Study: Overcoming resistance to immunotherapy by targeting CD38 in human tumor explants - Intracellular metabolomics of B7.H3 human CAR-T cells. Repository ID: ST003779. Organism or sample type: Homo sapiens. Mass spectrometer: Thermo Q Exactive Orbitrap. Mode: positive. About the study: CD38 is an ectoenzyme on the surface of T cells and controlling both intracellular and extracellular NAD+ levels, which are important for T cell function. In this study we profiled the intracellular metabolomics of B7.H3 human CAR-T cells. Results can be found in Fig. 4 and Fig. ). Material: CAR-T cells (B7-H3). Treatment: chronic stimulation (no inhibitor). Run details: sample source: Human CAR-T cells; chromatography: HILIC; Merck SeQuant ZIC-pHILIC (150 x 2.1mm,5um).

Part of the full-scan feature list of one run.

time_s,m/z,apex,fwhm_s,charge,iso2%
248,180.087,6.2e8,36,1,1
248,257.077,5.8e7,31,1,-
248,162.076,1.0e7,34,1,-
248,120.066,8.4e6,14,1,2
248,279.059,6.1e6,29,-,-
248,252.108,5.8e6,17,1,-
248,232.082,5.2e6,14,1,-
248,148.061,4.3e6,19,-,-
248,206.083,2.7e6,35,-,-
248,230.066,2.5e6,15,-,-
250,180.079,4.7e6,27,-,-
250,74.060,2.7e6,8,1,-
251,124.087,1.1e7,5,1,-
251,85.076,7.2e6,3,-,-
251,284.061,6.3e6,32,1,4
251,103.087,3.7e6,5,-,-
251,180.094,3.3e6,30,-,-
251,98.071,2.8e6,5,-,-
252,130.050,3.8e6,6,-,-
252,83.061,3.5e6,7,-,-
256,368.136,7.8e6,16,1,4
256,83.061,4.2e6,5,-,-
256,302.071,2.4e6,15,-,-
257,180.079,4.4e6,25,-,-
258,125.071,5.9e6,8,-,-
258,85.076,3.2e6,5,-,-
261,130.050,6.4e6,14,1,-
262,180.080,3.5e6,15,-,-
263,120.066,7.0e6,14,-,-
263,186.076,2.8e6,12,-,-
264,136.062,1.1e7,14,1,-
264,112.040,6.2e6,9,1,-
265,143.082,7.7e7,16,1,-
265,125.071,8.2e6,14,1,-
266,298.104,6.6e6,41,1,3
266,155.082,3.1e6,16,1,-
267,83.061,4.1e6,13,-,-
270,148.061,7.3e6,16,-,-
271,124.087,1.7e7,6,1,1
271,98.071,3.2e6,5,-,-
271,85.076,2.4e6,5,-,-
272,210.134,9.7e6,17,1,-
273,218.139,3.4e7,21,1,1
276,204.087,5.1e6,17,-,-
276,214.071,5.0e6,15,-,-
277,198.088,7.2e6,37,-,-
278,289.056,9.3e7,22,-,-
278,114.066,8.6e7,15,1,-
278,117.085,8.0e7,14,1,-
278,83.061,3.9e6,17,-,-
278,201.087,3.3e6,22,1,-
278,402.115,2.9e6,12,1,-
279,129.066,4.8e6,14,1,-
281,311.038,9.3e6,19,1,3
281,215.103,9.0e6,17,1,-
281,112.087,6.7e6,6,-,-
281,120.081,4.2e6,5,-,-
281,137.082,3.2e6,6,-,-
281,212.103,3.0e6,20,-,-
281,140.082,2.7e6,5,-,-
283,73.076,7.0e6,5,-,-
283,98.071,3.3e6,5,-,-
283,101.071,2.4e6,6,-,-
285,290.059,1.1e7,23,-,-
285,278.087,3.9e6,17,1,-
286,353.117,8.6e6,51,1,5
286,220.118,2.4e6,38,-,-
288,173.045,4.9e6,28,1,-
288,250.092,4.7e6,27,1,6
288,454.135,4.4e6,15,1,5
290,155.034,3.6e6,24,-,-
291,112.087,5.2e6,6,-,-
291,85.076,4.9e6,5,-,-
291,98.071,4.6e6,5,-,-
291,101.071,4.2e6,5,-,-
291,154.098,2.7e6,20,-,-
291,103.087,2.4e6,6,-,-
291,140.082,2.4e6,6,-,-
292,73.076,5.3e6,6,-,-
292,111.081,4.6e6,8,-,-
294,120.081,3.5e7,16,1,-
294,464.162,9.3e6,16,1,3
294,120.066,6.9e6,9,-,-
295,176.114,1.5e8,16,1,-
295,129.105,8.2e7,17,-,-
295,166.087,5.2e7,16,1,-
296,175.111,1.1e7,16,-,-
296,128.102,6.3e6,16,-,-
296,230.114,5.6e6,19,1,-
298,120.066,7.3e6,5,-,-
299,85.076,7.6e6,6,-,-
300,83.061,3.9e6,80,-,-
301,129.066,2.9e6,7,-,-
302,157.061,1.0e7,33,-,-
305,231.098,4.5e7,22,1,-
305,187.108,2.2e7,14,1,-
308,104.071,5.1e6,21,-,-
309,186.076,2.3e6,23,-,-
310,294.155,4.3e6,38,1,-
310,204.087,3.7e6,23,1,6
312,112.087,5.9e6,5,-,-
312,137.082,3.7e6,5,-,-
312,140.082,2.8e6,5,-,-
312,122.072,2.5e6,5,-,-
314,158.118,5.9e7,15,1,-
314,140.107,9.2e6,15,1,-
314,291.119,7.9e6,17,1,4
314,111.081,6.7e6,10,1,-
314,124.063,3.2e6,20,1,-
315,185.092,4.5e7,20,1,-
315,137.046,1.8e7,17,1,-
315,118.086,4.5e6,198,-,-
315,130.159,4.1e6,230,-,-
315,167.082,2.4e6,23,1,-
316,124.087,8.4e6,6,-,-
319,148.061,6.7e7,41,1,1
319,120.066,1.3e7,24,1,-
320,202.071,1.8e7,16,1,1
321,137.071,1.2e7,17,1,-
321,155.082,8.6e6,17,1,-
321,142.050,2.8e6,16,1,-
322,173.092,1.6e8,15,1,-
322,92.110,3.4e6,5,-,-
322,154.098,2.7e6,21,1,-
324,104.071,4.5e6,9,1,-
327,86.097,1.4e7,7,-,-
327,130.159,4.9e6,38,-,-
329,104.071,4.5e6,24,-,-
332,132.102,7.9e7,17,1,-
332,139.119,7.0e7,16,1,-
332,86.097,1.8e7,12,1,-
334,92.110,1.3e7,16,-,-
334,138.116,3.0e6,16,-,-
336,230.114,7.2e6,20,1,-
341,120.066,7.3e6,15,-,-
343,148.061,4.4e7,13,-,-
345,112.087,4.8e6,5,-,-
345,98.072,3.3e6,5,-,-
345,137.082,3.1e6,5,-,-
345,85.076,3.0e6,5,-,-
345,140.082,2.4e6,7,-,-
348,204.123,2.8e7,17,1,1
349,215.067,3.4e6,49,-,-
350,130.050,2.4e6,23,1,-
351,162.076,1.1e7,22,1,-
353,133.105,4.2e6,8,-,-
357,120.066,3.8e6,7,-,-
357,137.046,2.7e6,19,-,-
358,132.102,7.9e7,19,1,-
358,139.119,7.0e7,17,1,-
358,86.097,2.2e7,13,1,-
358,92.110,1.5e7,10,-,-
358,304.151,2.5e6,15,-,-
360,217.082,2.6e6,15,1,-
362,92.110,1.3e7,9,-,-
363,118.086,1.9e8,14,1,-
365,150.059,3.5e6,5,-,-
369,120.066,3.3e6,13,-,-
370,156.072,2.7e7,6,-,-
371,133.072,8.5e6,13,1,-
372,155.054,1.9e7,13,-,-
373,173.056,8.2e6,15,1,-
376,188.071,8.0e6,18,1,-
377,205.098,6.0e6,19,1,-
379,125.071,6.3e6,10,-,-
380,156.072,6.8e7,20,-,-
380,150.059,2.3e7,20,-,-
380,133.032,6.1e6,20,1,6
380,109.064,3.9e6,19,-,-
380,158.068,3.3e6,19,-,-
380,155.069,3.2e6,20,-,-
381,120.066,4.3e6,9,-,-
383,203.103,5.0e7,15,1,2
383,138.049,2.2e7,20,-,-
383,125.071,8.1e6,6,-,-
383,112.087,5.4e6,5,-,-
383,184.108,5.3e6,23,1,-
383,137.082,4.3e6,5,-,-
383,140.082,4.1e6,5,-,-
383,98.071,3.8e6,5,-,-
383,101.071,3.3e6,5,-,-
383,122.072,2.8e6,5,-,-
383,110.072,2.6e6,5,-,-
384,142.098,5.2e6,14,1,-
384,90.055,2.9e6,10,-,-
386,167.082,4.6e6,21,-,-
388,172.108,8.4e6,15,1,2
390,146.118,5.1e7,8,1,-
390,118.086,9.8e6,19,-,-
390,125.071,7.2e6,12,1,-
390,102.055,6.5e6,29,1,-
390,120.066,5.1e6,8,-,-
390,90.055,4.3e6,18,1,-
390,83.061,3.6e6,61,-,-
394,232.082,2.8e6,20,1,-
394,112.051,2.5e6,16,1,-
397,141.066,5.0e6,11,1,-
397,159.077,4.4e6,16,1,-
397,119.082,3.0e6,31,-,-
401,166.108,2.6e6,13,1,-
405,166.098,9.7e6,16,-,-
408,227.087,5.6e6,14,1,-
418,287.088,5.4e6,15,1,7
418,104.071,4.6e6,64,1,-
418,195.038,2.5e6,10,1,-
419,245.077,5.8e7,9,1,1
419,280.139,5.4e6,8,1,-
419,155.082,4.0e6,16,1,-
419,262.129,2.9e6,9,1,-
420,130.050,4.7e6,8,1,-
420,340.114,4.0e6,8,1,-
420,167.082,3.5e6,9,1,-
420,278.075,3.4e6,7,1,-
420,358.125,3.1e6,10,1,-
421,256.093,9.5e7,7,1,1
421,257.077,4.5e7,7,1,1
421,275.088,9.2e6,7,1,-
421,201.087,7.5e6,9,1,-
421,214.071,6.0e6,7,1,-
421,127.050,5.6e6,7,1,-
421,347.109,4.3e6,8,1,-
421,184.108,4.1e6,10,-,-
421,276.072,3.7e6,7,1,-
421,212.103,3.6e6,8,1,-
422,139.050,1.2e7,8,1,-
422,190.108,6.1e6,9,1,-
422,230.114,2.8e6,15,1,-
422,228.098,2.6e6,10,1,-
424,173.056,3.4e6,15,-,-
425,124.100,3.5e7,5,-,-
426,202.119,4.0e6,23,1,-
427,157.061,3.4e7,10,1,1
427,170.093,2.3e7,12,1,-
427,124.087,4.3e6,16,1,-
427,292.114,2.5e6,10,1,-
428,118.086,4.0e7,13,1,-
429,124.100,4.6e7,8,-,-
429,77.091,1.1e7,10,-,-
429,72.081,5.7e6,12,1,-
430,88.076,9.3e6,8,1,-
430,303.082,7.4e6,13,1,2
434,278.124,8.0e6,13,1,3
434,103.039,2.9e6,10,-,-
434,260.113,2.6e6,13,1,-
435,120.066,1.8e8,14,1,1
435,102.055,1.4e7,12,1,-
435,121.069,8.6e6,14,1,-
435,117.074,4.9e6,3,-,-
435,84.045,4.0e6,14,1,-
436,70.065,3.0e6,5,-,-
439,117.074,1.1e7,5,1,-
439,83.061,3.3e6,6,-,-
441,121.081,1.0e7,7,-,-
442,70.065,5.4e6,12,1,-
443,122.085,2.9e8,14,1,-
443,116.071,2.5e8,14,1,-
443,75.076,1.0e7,12,-,-
448,257.077,4.8e6,16,-,-
448,175.072,3.4e6,16,1,-
449,75.076,7.4e6,6,-,-
450,117.074,7.7e6,6,-,-
451,247.093,3.1e7,13,1,2
453,104.071,3.3e6,12,-,-
453,130.068,3.2e6,6,-,-
454,166.098,3.5e6,19,-,-
455,256.093,3.6e8,15,1,1
455,263.076,3.0e7,21,1,2
455,245.066,1.0e7,21,-,-
455,257.090,3.8e6,14,-,-
455,115.039,2.6e6,21,1,-
456,212.103,3.4e7,14,1,1
456,182.082,2.6e7,14,1,-
456,136.076,7.3e6,15,1,-
456,165.055,6.4e6,14,1,-
456,184.108,4.8e6,16,1,-
456,122.082,2.9e6,14,-,-
456,123.044,2.8e6,15,-,-
457,192.109,6.2e7,14,-,-
457,145.100,1.6e7,14,-,-
457,174.085,1.4e7,14,-,-
457,130.068,5.2e6,13,-,-
457,127.076,3.1e6,14,-,-
458,191.106,3.9e6,14,-,-
458,156.075,2.9e6,14,-,-
458,285.058,2.6e6,24,1,-
459,104.071,4.4e6,7,-,-
461,83.061,3.1e6,78,-,-
464,189.087,9.9e6,13,1,-
464,171.077,4.5e6,13,1,-
465,120.066,1.0e7,44,-,-
465,202.119,8.8e6,16,1,-
466,118.086,8.0e6,72,-,-
471,162.113,8.5e7,12,1,-
472,104.071,6.0e6,14,-,-
473,144.982,2.3e6,203,-,-
475,146.118,1.2e7,13,1,-
475,263.124,3.4e6,14,1,-
478,89.035,3.8e6,10,-,-
478,130.159,3.3e6,84,-,-
478,144.102,2.4e6,14,1,-
484,187.072,5.5e6,16,1,-
485,104.071,7.0e6,35,1,-
485,155.045,6.9e6,13,1,-
485,195.038,6.2e6,12,1,-
485,175.108,4.7e6,23,1,-
489,217.082,1.4e7,12,1,1
489,219.098,6.2e6,14,1,-
489,234.077,3.6e6,51,-,-
494,274.104,4.1e7,14,1,1
494,230.114,6.8e6,15,1,-
498,156.029,5.8e6,12,1,-
500,132.102,1.0e7,55,-,-
500,229.082,7.1e6,12,1,-
504,277.103,5.5e6,15,1,3
505,261.108,2.4e6,10,1,-
506,114.092,3.5e6,64,-,-
506,232.082,2.5e6,12,1,-
507,166.054,2.6e7,9,1,5
507,74.097,4.0e6,15,1,-
507,258.110,3.1e6,9,1,-
508,212.095,6.7e7,66,1,5
508,172.067,3.4e7,8,-,-
508,214.071,1.1e7,10,1,-
508,168.077,6.1e6,9,1,-
508,154.044,3.3e6,8,-,-
508,149.027,2.9e6,9,1,-
508,174.088,2.7e6,10,1,-
508,194.103,2.4e6,31,1,6
509,239.139,3.6e6,34,1,-
513,180.087,2.7e7,5,-,-
514,307.040,2.7e6,7,1,-
515,185.056,1.1e7,10,1,-
515,187.072,6.5e6,12,1,-
515,137.035,3.6e6,10,1,-
516,203.067,2.9e7,10,1,-
516,167.045,5.1e6,10,-,-
516,155.045,2.5e6,17,1,-
518,180.087,4.5e7,9,1,-
518,178.071,2.8e6,10,1,12
519,244.082,2.1e7,12,1,1
520,217.082,7.9e6,10,1,-
520,258.045,5.3e6,10,-,-
522,165.087,3.8e7,17,1,1
522,298.094,2.4e6,8,1,-
523,219.098,7.2e6,12,1,-
523,342.120,2.6e6,10,1,-
524,319.077,7.1e6,9,1,-
526,202.035,5.8e6,10,1,-
527,192.051,1.3e7,15,1,1
534,362.084,6.7e6,8,1,3
535,258.110,2.6e8,10,1,1
535,132.077,5.8e7,9,1,-
535,441.164,5.1e6,14,1,3
535,184.074,4.7e6,8,1,-
536,132.066,2.4e7,12,1,1
536,118.079,2.3e6,7,-,-
537,156.077,4.1e6,13,1,-
538,104.107,6.4e7,8,1,-
538,444.057,6.8e6,31,-,-
538,497.061,6.2e6,30,-,-
538,501.055,5.9e6,30,-,-
538,125.076,4.0e6,10,-,-
538,285.047,3.9e6,31,-,-
538,105.110,3.7e6,7,1,-
538,503.052,2.9e6,30,-,-
538,442.060,2.9e6,31,-,-
538,342.045,2.8e6,31,-,-
538,495.064,2.4e6,25,-,-
539,713.068,3.0e7,30,1,82
539,711.071,2.5e7,30,1,-
539,717.062,1.4e7,30,1,46
539,709.074,1.3e7,30,1,-
539,338.050,8.3e6,31,-,-
539,499.058,8.2e6,31,-,-
539,446.054,7.9e6,32,-,-
539,340.047,6.6e6,31,-,-
539,448.051,5.0e6,31,-,-
539,336.053,4.3e6,32,-,-
539,179.041,3.3e6,30,-,-
539,707.077,3.2e6,30,1,-
539,393.051,3.1e6,30,-,-
539,177.044,3.1e6,31,-,-
539,391.054,2.9e6,31,-,-
541,283.050,2.6e6,28,-,-
541,287.044,2.4e6,31,-,-
542,233.077,5.0e6,10,1,-
545,154.098,2.6e6,7,1,-
546,184.108,1.1e7,9,1,-
552,288.056,6.5e6,6,-,-
552,302.071,5.3e6,5,-,-
552,155.045,3.2e6,7,1,-
553,120.066,5.7e6,5,1,-
553,148.061,4.6e6,7,1,-
553,191.067,3.3e6,9,1,-
553,83.061,2.8e6,10,1,-
553,203.053,2.7e6,6,-,-
554,165.088,4.4e7,7,1,1
554,212.095,4.2e7,75,1,5
554,156.077,1.4e7,8,1,-
554,84.045,9.5e6,5,-,-
